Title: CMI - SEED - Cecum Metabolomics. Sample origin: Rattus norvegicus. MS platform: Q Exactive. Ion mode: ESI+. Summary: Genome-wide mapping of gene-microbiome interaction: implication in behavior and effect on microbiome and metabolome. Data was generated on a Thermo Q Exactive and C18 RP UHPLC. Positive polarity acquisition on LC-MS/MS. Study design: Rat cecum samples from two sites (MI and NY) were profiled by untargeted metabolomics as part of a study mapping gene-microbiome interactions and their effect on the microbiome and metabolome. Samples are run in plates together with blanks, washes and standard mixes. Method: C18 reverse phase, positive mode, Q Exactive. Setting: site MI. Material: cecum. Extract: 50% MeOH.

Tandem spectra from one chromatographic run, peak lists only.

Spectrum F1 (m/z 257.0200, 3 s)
72.091/4; 80.868/4; 111.089/100; 115.978/4; 140.068/15; 160.009/4; 189.032/22

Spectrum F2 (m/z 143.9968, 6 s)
84.960/100; 97.008/3; 102.948/3; 102.970/15; 120.024/12; 120.981/5; 121.966/3; 122.019/14

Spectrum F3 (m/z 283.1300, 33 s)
70.065/13; 83.050/6; 84.081/16; 90.046/6; 96.044/13; 101.060/10; 110.071/16; 126.055/8; 130.065/7; 130.086/7; 150.091/8; 169.058/14; 195.113/9; 283.131/100

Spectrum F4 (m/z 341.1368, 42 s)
67.515/6; 74.827/5; 84.081/6; 128.481/6; 135.360/6; 179.275/6; 248.427/6; 341.138/100

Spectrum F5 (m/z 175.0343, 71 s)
70.065/8; 119.086/12; 133.101/13; 146.060/100; 175.034/34

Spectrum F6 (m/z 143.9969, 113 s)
84.960/100; 97.008/4; 102.970/19; 120.023/13; 120.981/4; 121.966/3; 122.019/18

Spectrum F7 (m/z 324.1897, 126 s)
84.081/10; 198.807/5; 297.336/5; 306.207/9; 324.186/100

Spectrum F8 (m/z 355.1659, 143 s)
84.081/23; 210.001/6; 255.111/11; 339.139/6; 355.167/100

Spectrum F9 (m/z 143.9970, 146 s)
84.960/100; 97.008/8; 102.970/16; 120.024/19; 120.981/6; 121.966/7; 122.019/25

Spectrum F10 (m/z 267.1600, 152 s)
132.076/5; 204.139/7; 267.157/100

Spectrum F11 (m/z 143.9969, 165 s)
84.960/100; 97.008/8; 102.970/17; 117.070/3; 120.024/27; 120.981/5; 121.966/4; 122.019/31; 128.062/6

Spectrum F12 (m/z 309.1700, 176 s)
58.007/4; 70.065/4; 132.124/5; 177.056/5; 292.682/5; 309.168/100

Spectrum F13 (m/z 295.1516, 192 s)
94.092/6; 295.152/100

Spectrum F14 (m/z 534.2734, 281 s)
84.980/4; 209.909/4; 258.307/5; 429.233/21; 447.241/58; 447.299/7; 465.252/100; 466.254/7; 493.251/9

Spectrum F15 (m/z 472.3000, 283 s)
431.276/100; 432.280/15

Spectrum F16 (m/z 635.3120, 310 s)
66.994/5; 88.070/7; 136.038/6; 147.935/6; 194.076/6; 224.059/15; 331.133/10; 349.143/100; 350.147/9; 367.154/27; 385.146/7; 430.027/7; 510.229/12

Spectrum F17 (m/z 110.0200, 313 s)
67.055/11; 72.937/4; 77.999/9; 81.070/4; 87.004/100; 88.005/3; 90.948/3; 96.009/13

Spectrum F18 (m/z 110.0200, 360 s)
67.054/9; 72.937/3; 77.999/9; 81.070/3; 87.004/100; 96.009/10

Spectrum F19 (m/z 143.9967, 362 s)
56.965/4; 60.958/5; 62.930/16; 70.013/9; 79.018/45; 84.960/61; 88.023/21; 102.970/8; 103.955/14; 117.070/3; 120.024/4; 120.965/11; 121.966/100; 122.019/24

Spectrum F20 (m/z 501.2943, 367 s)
91.911/9; 91.916/6; 326.304/7; 501.293/100

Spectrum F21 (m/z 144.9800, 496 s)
62.930/18; 103.956/10; 121.966/100; 144.982/4

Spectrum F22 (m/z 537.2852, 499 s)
282.277/8; 435.159/7; 537.284/100

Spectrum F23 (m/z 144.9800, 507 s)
62.930/18; 103.956/13; 121.966/100; 144.982/4

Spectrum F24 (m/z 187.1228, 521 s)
50.917/2; 59.055/2; 83.086/3; 88.022/17; 122.965/15; 187.123/100

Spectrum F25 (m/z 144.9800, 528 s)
62.929/17; 103.956/13; 121.966/100; 144.982/4

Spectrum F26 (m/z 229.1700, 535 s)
228.175/11; 228.232/15; 229.069/3; 229.147/5; 229.170/100

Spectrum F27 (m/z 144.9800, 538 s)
62.929/19; 103.956/15; 120.964/5; 121.966/100; 144.982/3

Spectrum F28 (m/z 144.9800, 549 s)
62.929/18; 103.956/11; 120.965/4; 121.966/100; 144.982/4

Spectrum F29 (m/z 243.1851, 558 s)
52.070/5; 100.860/6; 243.185/100

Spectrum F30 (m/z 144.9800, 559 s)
62.929/18; 103.955/14; 120.965/2; 121.966/100; 144.982/3

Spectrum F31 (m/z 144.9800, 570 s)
62.929/18; 103.956/14; 120.965/4; 121.966/100; 144.982/4

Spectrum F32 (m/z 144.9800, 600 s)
62.929/17; 103.956/13; 120.965/4; 121.966/100; 144.982/4

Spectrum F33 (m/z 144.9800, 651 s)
62.929/21; 103.955/14; 120.965/3; 121.966/100; 144.982/5

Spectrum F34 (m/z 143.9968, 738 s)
84.960/100; 97.008/6; 102.948/3; 102.970/21; 103.956/3; 120.024/20; 120.965/3; 120.981/7; 121.966/16; 122.019/38
